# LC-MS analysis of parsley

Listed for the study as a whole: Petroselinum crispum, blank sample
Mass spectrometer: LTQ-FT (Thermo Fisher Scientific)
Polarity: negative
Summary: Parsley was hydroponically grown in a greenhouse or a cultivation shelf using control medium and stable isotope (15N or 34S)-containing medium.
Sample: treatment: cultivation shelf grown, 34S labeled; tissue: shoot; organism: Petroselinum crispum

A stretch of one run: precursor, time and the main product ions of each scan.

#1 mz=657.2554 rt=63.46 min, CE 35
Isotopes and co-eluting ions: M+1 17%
m_z = [244.2511, 257.1724, 301.2822, 313.2256, 329.1807, 476.0433, 511.0435, 521.1537, 537.3436, 563.3185, 581.3846, 583.2413, 595.6243, 607.4188, 610.9737, 612.5299, 613.2595, 621.4105, 625.3237, 628.9600, 638.8947, 639.4962]
RelativeIntensity = [4, 20, 29, 17, 8, 7, 3, 12, 11, 5, 100, 4, 4, 5, 7, 4, 58, 3, 23, 3, 5, 12]

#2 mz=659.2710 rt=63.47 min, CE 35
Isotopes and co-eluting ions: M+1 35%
m_z = [259.0490, 261.1652, 336.9454, 338.1717, 359.4449, 452.3758, 515.4286, 537.3343, 556.4556, 558.2713, 566.3968, 579.7183, 583.8368, 584.4474, 610.3139, 616.4508, 627.5294, 628.3879]
RelativeIntensity = [9, 7, 6, 2, 2, 2, 3, 3, 2, 2, 4, 2, 35, 100, 4, 11, 18, 86]

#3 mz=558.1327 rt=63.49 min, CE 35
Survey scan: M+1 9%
m_z = [349.4250, 350.3302, 470.2970, 472.3049, 496.2748, 513.2507, 514.2325, 540.4995]
RelativeIntensity = [3, 2, 2, 6, 2, 14, 100, 4]

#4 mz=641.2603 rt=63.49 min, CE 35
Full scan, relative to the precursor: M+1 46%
m_z = [487.1105, 523.3503, 565.3575, 568.3322, 569.3535, 597.2516, 609.2496, 623.3010]
RelativeIntensity = [2, 3, 74, 3, 2, 8, 100, 5]

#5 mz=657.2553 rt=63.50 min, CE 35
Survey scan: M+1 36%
m_z = [242.1047, 244.0661, 257.1721, 301.2401, 313.2661, 329.3434, 345.1778, 355.1454, 475.4088, 476.2681, 519.2875, 521.0316, 537.4189, 563.3029, 567.4297, 581.4003, 583.1189, 611.1058, 612.6323, 613.2938, 625.3529, 639.2191]
RelativeIntensity = [4, 5, 22, 34, 7, 9, 5, 15, 5, 6, 3, 15, 6, 4, 3, 100, 3, 13, 10, 45, 30, 21]

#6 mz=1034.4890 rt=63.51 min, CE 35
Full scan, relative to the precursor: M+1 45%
m_z = [308.0616, 415.2922, 465.4380, 493.1492, 699.6998, 764.4522, 813.9827, 869.7130, 894.2164, 905.2452, 923.3517, 954.6348, 958.7979, 969.8453, 972.6523, 980.8890, 989.6024, 990.4070, 998.5809, 1016.4878]
RelativeIntensity = [51, 15, 5, 4, 5, 7, 4, 16, 10, 26, 6, 21, 5, 7, 37, 22, 8, 5, 13, 100]

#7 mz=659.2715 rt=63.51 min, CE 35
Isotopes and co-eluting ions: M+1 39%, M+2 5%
m_z = [244.2760, 245.1255, 246.1349, 259.2192, 260.0549, 261.2803, 315.2732, 337.3857, 452.2382, 470.2239, 537.3865, 566.3410, 583.3414, 584.3376, 600.4367, 615.2177, 616.4108, 627.5070, 628.4018, 638.1413, 642.0240]
RelativeIntensity = [4, 2, 2, 2, 3, 3, 4, 4, 3, 4, 4, 2, 14, 100, 3, 3, 4, 10, 51, 6, 10]

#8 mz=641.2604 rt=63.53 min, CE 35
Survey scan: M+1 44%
m_z = [523.4459, 565.3087, 597.1760, 609.2524]
RelativeIntensity = [3, 65, 3, 100]

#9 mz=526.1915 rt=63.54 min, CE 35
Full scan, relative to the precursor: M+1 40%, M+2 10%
m_z = [196.0515, 214.0019, 311.3062, 317.0240, 343.1211, 345.4211, 346.1415, 359.3082, 383.1909, 403.1946, 421.8893, 445.3456, 450.2202, 480.1714, 490.3132, 495.9291, 505.3715, 507.6646, 508.3716, 509.3779, 510.5715, 511.2771]
RelativeIntensity = [100, 28, 4, 3, 10, 6, 3, 5, 3, 3, 3, 3, 13, 4, 6, 31, 17, 21, 62, 4, 3, 3]

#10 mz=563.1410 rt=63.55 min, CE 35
m_z = [269.0416, 311.1650, 339.1489, 431.2206, 443.2206]
RelativeIntensity = [100, 2, 32, 18, 4]

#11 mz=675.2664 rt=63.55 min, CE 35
m_z = [284.7509, 331.2827, 357.0171, 363.2573, 438.5002, 527.2667, 536.2850, 545.4037, 552.4637, 555.5089, 587.2418, 599.4456, 601.3315, 603.2856, 628.9613, 629.6663, 631.3362, 637.4026, 639.3369, 643.3922, 657.3020, 660.0840]
RelativeIntensity = [5, 4, 4, 17, 5, 5, 8, 5, 6, 9, 4, 28, 7, 13, 11, 12, 100, 4, 21, 43, 32, 4]

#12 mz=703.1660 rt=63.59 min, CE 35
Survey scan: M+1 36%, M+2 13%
m_z = [451.0630, 452.1928, 553.5333, 562.1684, 564.2271, 587.6558, 618.2386, 643.1849, 659.1954, 660.2484, 667.6281, 671.3718, 682.6727, 686.3932]
RelativeIntensity = [3, 8, 2, 2, 2, 2, 5, 5, 34, 100, 2, 2, 5, 6]

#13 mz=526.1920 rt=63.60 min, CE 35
m_z = [168.0005, 196.0503, 214.0308, 267.9736, 283.2964, 295.2732, 412.9215, 426.5032, 437.3016, 454.7059, 464.2245, 478.4377, 479.8340, 481.9438, 482.8666, 494.3809, 499.5496, 504.1085, 504.8143, 508.1680, 508.9120, 516.9290]
RelativeIntensity = [13, 91, 20, 3, 7, 8, 3, 3, 9, 4, 4, 3, 6, 9, 4, 3, 9, 18, 3, 100, 3, 15]

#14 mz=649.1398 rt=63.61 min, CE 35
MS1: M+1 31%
m_z = [605.2354, 612.3806, 630.1396, 631.0251]
RelativeIntensity = [100, 2, 5, 7]

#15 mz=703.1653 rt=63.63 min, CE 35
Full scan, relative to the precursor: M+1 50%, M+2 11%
m_z = [451.1494, 617.1201, 658.5746, 659.2224, 684.5903]
RelativeIntensity = [7, 3, 3, 100, 3]

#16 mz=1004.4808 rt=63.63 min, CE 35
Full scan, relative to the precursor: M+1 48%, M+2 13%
m_z = [289.9648, 306.1892, 308.1181, 540.4706, 588.0428, 705.3561, 823.3961, 942.7189, 950.7700, 960.5681, 982.1892, 986.4363]
RelativeIntensity = [2, 5, 100, 6, 2, 3, 3, 16, 5, 9, 2, 6]

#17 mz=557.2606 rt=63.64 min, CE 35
m_z = [471.2960, 511.3239, 513.1882]
RelativeIntensity = [2, 7, 100]

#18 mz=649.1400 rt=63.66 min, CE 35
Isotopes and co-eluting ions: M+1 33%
m_z = [472.4249, 499.3009, 563.1682, 567.2790, 589.2602, 603.1762, 605.2201, 605.8692, 613.3019, 630.2714, 631.3316]
RelativeIntensity = [2, 2, 5, 3, 4, 5, 100, 6, 3, 7, 9]

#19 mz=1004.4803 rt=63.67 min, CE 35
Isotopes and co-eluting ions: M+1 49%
m_z = [289.7258, 290.3467, 306.0932, 308.1438, 560.4048, 651.0463, 688.7396, 757.5880, 928.1165, 932.5547, 942.5601, 959.3323, 960.3933, 986.3007]
RelativeIntensity = [4, 2, 11, 100, 2, 4, 3, 5, 4, 3, 5, 4, 7, 38]

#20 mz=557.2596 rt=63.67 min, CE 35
m_z = [349.2625, 471.1298, 511.3206, 513.1653]
RelativeIntensity = [2, 2, 7, 100]

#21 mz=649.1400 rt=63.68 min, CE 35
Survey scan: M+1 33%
m_z = [374.3018, 404.3024, 446.8373, 514.1640, 527.4636, 569.3058, 583.1002, 588.8908, 590.0264, 603.3593, 604.4962, 605.4929, 606.1913, 607.1069, 608.0370, 618.0858, 627.6763, 631.1497, 632.0569, 632.7032, 636.6553, 646.9417]
RelativeIntensity = [3, 2, 3, 2, 9, 3, 3, 4, 3, 5, 11, 9, 100, 3, 2, 4, 6, 2, 12, 7, 2, 4]

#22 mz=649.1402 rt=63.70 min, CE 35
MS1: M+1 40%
m_z = [565.2059, 568.4930, 572.9539, 587.2026, 603.4293, 605.3257, 612.0273, 613.1562, 617.4710, 630.2453, 631.3117]
RelativeIntensity = [2, 3, 2, 6, 4, 100, 5, 7, 3, 14, 8]

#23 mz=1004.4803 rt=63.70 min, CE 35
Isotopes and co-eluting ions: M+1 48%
m_z = [290.1794, 306.1798, 308.0962, 498.2520, 582.3650, 730.7269, 770.0316, 779.4573, 823.0249, 875.5100, 942.6699, 959.4946, 960.3014, 972.3527, 985.2935, 986.5029]
RelativeIntensity = [3, 4, 100, 3, 5, 6, 4, 2, 2, 3, 10, 2, 5, 4, 2, 9]

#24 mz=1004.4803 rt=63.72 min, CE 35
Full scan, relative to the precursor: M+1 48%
m_z = [289.9817, 308.0686, 309.0785, 731.3346, 792.3707, 805.2792, 917.4432, 921.7461, 942.7822, 943.6600, 961.1897, 967.6808, 969.6725, 979.7146, 982.9319, 986.5902, 987.3866]
RelativeIntensity = [5, 100, 24, 2, 3, 2, 26, 2, 4, 5, 6, 3, 3, 4, 6, 8, 17]

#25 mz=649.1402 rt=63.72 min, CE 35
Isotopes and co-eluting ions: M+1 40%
m_z = [226.9902, 287.2787, 314.2916, 333.2749, 363.1830, 492.4767, 497.3837, 510.5079, 529.3704, 554.4093, 569.3869, 587.1966, 594.6883, 603.2527, 604.1696, 606.2198, 614.4357, 617.7351, 631.5238, 632.3898]
RelativeIntensity = [3, 3, 3, 5, 2, 3, 5, 4, 5, 4, 6, 3, 4, 12, 3, 100, 4, 2, 20, 15]

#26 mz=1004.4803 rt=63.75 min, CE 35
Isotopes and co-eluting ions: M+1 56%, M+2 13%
m_z = [290.2157, 308.1743, 309.2062, 370.2718, 607.5224, 744.1673, 839.5330, 875.1477, 917.5315, 942.5599, 943.6450, 960.9109, 961.7761, 973.4121, 986.3470, 987.3888]
RelativeIntensity = [9, 100, 9, 4, 4, 3, 3, 3, 7, 4, 8, 4, 2, 4, 5, 6]

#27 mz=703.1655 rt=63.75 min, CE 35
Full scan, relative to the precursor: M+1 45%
m_z = [452.1780, 602.5892, 616.2792, 617.4162, 618.3922, 659.1241, 660.1316, 685.8273]
RelativeIntensity = [2, 2, 3, 3, 3, 16, 100, 4]

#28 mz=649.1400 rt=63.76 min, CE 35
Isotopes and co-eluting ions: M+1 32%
m_z = [191.0609, 219.1770, 297.3156, 366.1893, 395.4869, 431.4783, 452.0552, 459.3188, 473.3166, 489.4421, 517.3287, 532.3744, 564.1351, 603.9896, 604.6670, 605.6155, 606.3378, 608.2269, 612.3599, 622.8105, 628.3090, 632.9673]
RelativeIntensity = [3, 4, 6, 3, 3, 3, 3, 3, 4, 3, 3, 4, 5, 5, 7, 23, 100, 5, 6, 5, 7, 5]

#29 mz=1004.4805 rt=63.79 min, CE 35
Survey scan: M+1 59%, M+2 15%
m_z = [292.9268, 308.0781, 309.1836, 581.2441, 605.2944, 813.5703, 829.6249, 832.7758, 889.2423, 917.4320, 929.5559, 943.5936, 961.5306, 967.9387, 986.3333, 987.4454]
RelativeIntensity = [2, 100, 17, 3, 3, 12, 3, 6, 5, 7, 2, 6, 2, 2, 22, 14]

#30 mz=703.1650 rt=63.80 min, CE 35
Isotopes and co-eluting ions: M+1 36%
m_z = [452.2228, 618.1707, 657.6108, 659.0875, 660.2226, 685.4037, 686.5256]
RelativeIntensity = [2, 4, 4, 20, 100, 6, 2]

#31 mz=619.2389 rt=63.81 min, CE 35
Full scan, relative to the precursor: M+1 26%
m_z = [234.1270, 306.8960, 341.1906, 346.8024, 390.7249, 409.2895, 433.2130, 435.4890, 457.5026, 460.8987, 511.3085, 513.1812, 525.4576, 529.3784, 557.0267, 573.2537, 574.5146, 575.3303, 583.2127, 587.3774, 600.8024, 601.4651]
RelativeIntensity = [19, 11, 11, 15, 11, 13, 12, 13, 11, 12, 11, 12, 11, 24, 29, 33, 19, 100, 13, 15, 34, 14]

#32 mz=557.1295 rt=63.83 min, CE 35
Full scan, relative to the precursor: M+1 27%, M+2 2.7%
m_z = [349.0811, 513.1324]
RelativeIntensity = [3, 100]

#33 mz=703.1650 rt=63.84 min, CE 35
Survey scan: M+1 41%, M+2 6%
m_z = [619.1401, 660.2226, 661.2200, 687.0627]
RelativeIntensity = [2, 6, 100, 2]

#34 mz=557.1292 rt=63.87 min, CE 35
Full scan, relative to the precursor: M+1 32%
m_z = [349.1340, 513.1391]
RelativeIntensity = [2, 100]

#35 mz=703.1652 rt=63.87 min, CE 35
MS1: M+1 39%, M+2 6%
m_z = [619.5044, 658.8570, 659.8920, 661.3036, 672.3438, 687.4930]
RelativeIntensity = [3, 2, 2, 100, 2, 2]

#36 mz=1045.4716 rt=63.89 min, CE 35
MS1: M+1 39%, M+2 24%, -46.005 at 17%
m_z = [637.5453, 827.4897, 848.8138, 900.4031, 923.4673, 929.8278, 1001.1526, 1013.2603, 1026.7065, 1027.5369]
RelativeIntensity = [38, 20, 63, 34, 10, 41, 32, 47, 17, 100]

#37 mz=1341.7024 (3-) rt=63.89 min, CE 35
m_z = [435.3187, 503.5464, 1162.9507, 1165.1626, 1257.2579, 1301.9694, 1309.3457, 1316.5708, 1325.2034, 1326.4662, 1703.3926, 1726.0565]
RelativeIntensity = [29, 19, 14, 18, 11, 23, 21, 46, 100, 81, 65, 25]

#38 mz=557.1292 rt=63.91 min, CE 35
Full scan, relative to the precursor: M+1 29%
m_z = [349.1487, 513.1902]
RelativeIntensity = [3, 100]

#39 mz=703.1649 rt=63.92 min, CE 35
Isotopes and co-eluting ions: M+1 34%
m_z = [619.4029, 660.3204, 661.2427]
RelativeIntensity = [3, 12, 100]

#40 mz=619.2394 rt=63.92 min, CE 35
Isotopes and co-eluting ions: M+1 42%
m_z = [294.3667, 295.1491, 333.3024, 348.2412, 473.1509, 487.7266, 489.2945, 495.5786, 514.3511, 547.5016, 557.2806, 558.4049, 561.5150, 573.7652, 575.2863, 576.0995, 588.5623, 589.5987, 597.9920, 601.4632, 602.4349, 605.0047]
RelativeIntensity = [17, 22, 26, 19, 45, 32, 100, 29, 21, 30, 57, 37, 43, 33, 46, 74, 36, 21, 46, 36, 24, 48]

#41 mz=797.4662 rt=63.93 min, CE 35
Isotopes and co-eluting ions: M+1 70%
m_z = [374.3036, 459.1227, 459.8001, 545.4051, 563.1719, 587.4376, 604.9424, 612.3702, 619.6981, 621.3006, 679.8633, 681.6002, 712.2784, 717.5212, 737.1579, 751.2221, 752.6306, 753.6165, 775.9095, 779.1846, 780.0317, 783.1446]
RelativeIntensity = [42, 46, 20, 100, 35, 37, 21, 22, 24, 46, 24, 22, 19, 38, 36, 40, 40, 77, 32, 97, 22, 49]

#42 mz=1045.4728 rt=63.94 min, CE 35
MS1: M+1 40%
m_z = [507.4540, 527.3754, 625.4760, 691.3561, 819.2897, 889.7985, 922.7532, 934.8729, 937.3022, 997.8008, 998.9030, 1001.5315, 1027.1790]
RelativeIntensity = [81, 48, 24, 72, 53, 32, 17, 42, 100, 56, 78, 70, 77]

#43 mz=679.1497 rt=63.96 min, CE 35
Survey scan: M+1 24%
m_z = [545.3801, 606.4890, 633.1456, 635.2060, 660.3587, 661.2838]
RelativeIntensity = [3, 3, 3, 100, 3, 3]

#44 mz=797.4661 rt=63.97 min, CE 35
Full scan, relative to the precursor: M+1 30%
m_z = [453.1865, 459.4243, 545.1739, 574.7166, 587.3093, 610.9815, 612.1863, 621.7135, 631.1827, 651.9481, 661.8348, 673.5642, 699.3724, 737.0394, 743.5914, 751.9060, 753.2804, 765.6696, 769.1917, 774.9065, 779.5080, 787.9378]
RelativeIntensity = [28, 45, 44, 21, 29, 20, 35, 15, 24, 35, 12, 16, 19, 12, 12, 17, 27, 13, 22, 24, 100, 53]

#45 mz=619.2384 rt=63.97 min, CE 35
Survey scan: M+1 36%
m_z = [222.1550, 284.9503, 287.1833, 293.2795, 346.1334, 391.3525, 412.3808, 427.3403, 456.3438, 473.4727, 489.2133, 517.9601, 520.4544, 536.1942, 565.1006, 574.0472, 574.6524, 576.1049, 584.6312, 601.5905, 604.3992, 605.3214]
RelativeIntensity = [30, 17, 15, 12, 13, 19, 17, 33, 28, 13, 15, 12, 16, 33, 14, 63, 19, 100, 15, 70, 25, 20]

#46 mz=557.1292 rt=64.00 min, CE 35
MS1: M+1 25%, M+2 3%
m_z = [470.2921, 472.2440, 513.0163, 514.1808]
RelativeIntensity = [3, 3, 8, 100]

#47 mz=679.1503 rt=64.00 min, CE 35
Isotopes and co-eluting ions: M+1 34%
m_z = [585.0641, 635.2424, 646.1327, 647.2606, 661.5475]
RelativeIntensity = [2, 100, 2, 2, 2]

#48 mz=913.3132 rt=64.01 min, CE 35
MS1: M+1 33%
m_z = [460.1155, 473.4851, 537.4818, 547.5398, 563.2309, 587.5344, 605.3262, 619.6721, 621.3875, 710.3306, 782.6374, 797.4007, 798.5643, 829.0842, 864.8593, 867.9667, 868.8311, 869.6298, 871.4474, 882.9212, 894.0251, 895.6104]
RelativeIntensity = [14, 5, 5, 11, 5, 9, 10, 22, 7, 35, 24, 88, 14, 11, 7, 23, 100, 28, 48, 15, 7, 33]

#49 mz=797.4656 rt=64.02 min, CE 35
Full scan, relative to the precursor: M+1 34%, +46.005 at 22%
m_z = [361.2317, 459.6541, 534.2164, 563.3575, 587.0287, 613.5489, 629.4718, 630.5040, 651.6457, 662.4974, 681.1011, 687.2960, 711.5245, 732.1198, 735.3785, 750.5807, 751.9692, 753.6082, 759.0806, 760.8740, 775.1214, 779.3178]
RelativeIntensity = [25, 41, 28, 27, 22, 43, 33, 20, 24, 29, 21, 29, 23, 27, 25, 65, 57, 85, 58, 54, 68, 100]

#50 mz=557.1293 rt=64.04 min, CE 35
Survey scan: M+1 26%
m_z = [472.1686, 483.1849, 513.6774, 514.3127, 539.4959]
RelativeIntensity = [4, 2, 29, 100, 3]

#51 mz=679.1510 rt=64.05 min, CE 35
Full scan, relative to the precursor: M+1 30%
m_z = [635.3179, 660.2648, 661.5803]
RelativeIntensity = [100, 3, 2]

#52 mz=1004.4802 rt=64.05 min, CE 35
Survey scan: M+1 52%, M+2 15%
m_z = [290.1973, 308.1996, 309.2903, 443.3715, 538.2711, 543.9769, 588.4470, 692.2806, 697.5468, 800.4097, 877.1317, 881.5800, 918.2980, 943.4004, 944.6960, 950.8779, 960.2891, 962.5908, 966.1111, 987.5751, 988.3914, 989.8071]
RelativeIntensity = [7, 100, 53, 4, 3, 14, 5, 6, 3, 4, 4, 4, 9, 9, 10, 4, 6, 13, 4, 5, 20, 21]

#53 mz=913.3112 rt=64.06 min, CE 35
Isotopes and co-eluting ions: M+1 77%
m_z = [458.0132, 460.1550, 522.5038, 543.1082, 564.3445, 565.0136, 587.3987, 605.4723, 643.3196, 651.3588, 652.3846, 688.5197, 729.9048, 797.5439, 798.5406, 837.6151, 846.4002, 851.4683, 868.9809, 869.6677, 895.1693, 895.8936]
RelativeIntensity = [16, 29, 9, 7, 9, 10, 9, 12, 35, 9, 6, 12, 13, 74, 100, 7, 11, 37, 72, 46, 37, 17]

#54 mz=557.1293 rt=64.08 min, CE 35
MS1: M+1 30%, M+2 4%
m_z = [350.2484, 472.2687, 512.0832, 514.2358, 540.2414]
RelativeIntensity = [5, 5, 5, 100, 4]

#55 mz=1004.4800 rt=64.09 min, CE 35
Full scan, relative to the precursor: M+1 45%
m_z = [283.2224, 290.1200, 308.3001, 309.1423, 310.2742, 632.0089, 670.5413, 858.0538, 902.7271, 944.0780, 962.4761, 963.2872, 970.5688, 975.7456, 986.0540, 986.7887, 988.0020, 988.7048]
RelativeIntensity = [2, 17, 100, 19, 12, 4, 8, 4, 3, 2, 17, 8, 2, 6, 16, 3, 13, 3]

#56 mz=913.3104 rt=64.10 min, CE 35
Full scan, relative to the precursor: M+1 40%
m_z = [269.0404, 295.3165, 313.2968, 560.2213, 563.2679, 605.2431, 676.4240, 761.2590, 797.5126, 798.4755, 825.3458, 826.5289, 833.7803, 851.3432, 869.1750, 869.9901, 877.6231, 880.0527, 881.2189, 893.8134, 894.7878, 895.4769]
RelativeIntensity = [7, 8, 5, 16, 6, 31, 6, 7, 44, 29, 6, 7, 10, 12, 100, 14, 12, 6, 8, 13, 21, 24]

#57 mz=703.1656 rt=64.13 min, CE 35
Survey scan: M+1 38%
m_z = [451.2577, 617.2354, 659.1634, 671.3542, 681.3356, 685.0714]
RelativeIntensity = [7, 2, 100, 2, 3, 3]

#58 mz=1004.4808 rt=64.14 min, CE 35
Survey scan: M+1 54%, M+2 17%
m_z = [291.0674, 308.1235, 309.1880, 522.4792, 587.6246, 744.2503, 749.6161, 755.4419, 787.0193, 829.7566, 833.8165, 889.4570, 918.3109, 932.0945, 943.3671, 965.1394, 974.4694, 979.7444, 985.8768, 986.7783, 987.7976, 988.6345]
RelativeIntensity = [13, 100, 70, 7, 3, 3, 3, 7, 4, 6, 4, 23, 12, 6, 28, 13, 12, 7, 16, 13, 23, 26]

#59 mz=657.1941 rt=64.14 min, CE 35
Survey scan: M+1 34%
m_z = [242.0938, 256.9067, 301.1964, 355.0426, 369.4567, 415.1797, 426.2370, 503.2256, 563.2652, 566.8691, 571.5803, 579.3342, 581.1893, 585.1638, 593.2320, 610.8925, 613.3708, 620.6039, 625.2946, 639.3203, 640.7242, 647.7190]
RelativeIntensity = [6, 6, 77, 21, 6, 5, 5, 43, 10, 6, 12, 9, 53, 15, 6, 43, 66, 9, 100, 60, 10, 9]

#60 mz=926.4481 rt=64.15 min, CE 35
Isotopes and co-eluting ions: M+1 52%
m_z = [310.1784, 327.2660, 471.7695, 545.1155, 563.3742, 589.5899, 676.4644, 752.3120, 795.4260, 821.4954, 825.9858, 839.5685, 847.5696, 848.4216, 865.5741, 878.1445, 882.5901, 886.0228, 888.0530, 904.3654, 907.8768, 908.4792]
RelativeIntensity = [4, 23, 4, 8, 11, 4, 9, 4, 9, 37, 4, 100, 4, 4, 8, 5, 27, 7, 7, 3, 4, 76]

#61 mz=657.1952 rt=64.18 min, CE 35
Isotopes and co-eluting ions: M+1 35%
m_z = [257.2970, 301.3439, 355.1412, 454.3455, 477.3515, 494.9905, 503.2590, 521.1609, 577.2713, 579.9995, 581.1904, 594.2982, 597.5748, 607.5858, 610.5715, 611.2860, 613.3430, 615.6533, 621.4989, 624.5607, 625.4363, 639.2858]
RelativeIntensity = [20, 76, 63, 10, 11, 11, 33, 24, 10, 18, 64, 18, 11, 12, 61, 16, 100, 10, 14, 9, 91, 95]

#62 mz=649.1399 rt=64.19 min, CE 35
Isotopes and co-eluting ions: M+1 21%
m_z = [304.8823, 326.9485, 373.9105, 385.2650, 388.8909, 443.1663, 504.4348, 540.7986, 547.2509, 563.5084, 564.9885, 566.0845, 566.9445, 589.7768, 591.9751, 595.0499, 604.4193, 607.3632, 618.7228, 619.4369, 627.6967, 633.3702]
RelativeIntensity = [7, 16, 10, 8, 7, 7, 5, 6, 16, 7, 15, 9, 19, 11, 7, 22, 20, 100, 6, 9, 5, 37]

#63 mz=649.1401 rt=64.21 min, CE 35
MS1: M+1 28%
m_z = [526.3758, 536.5864, 605.3315, 626.9581, 629.9633, 631.3627]
RelativeIntensity = [2, 2, 100, 2, 2, 6]
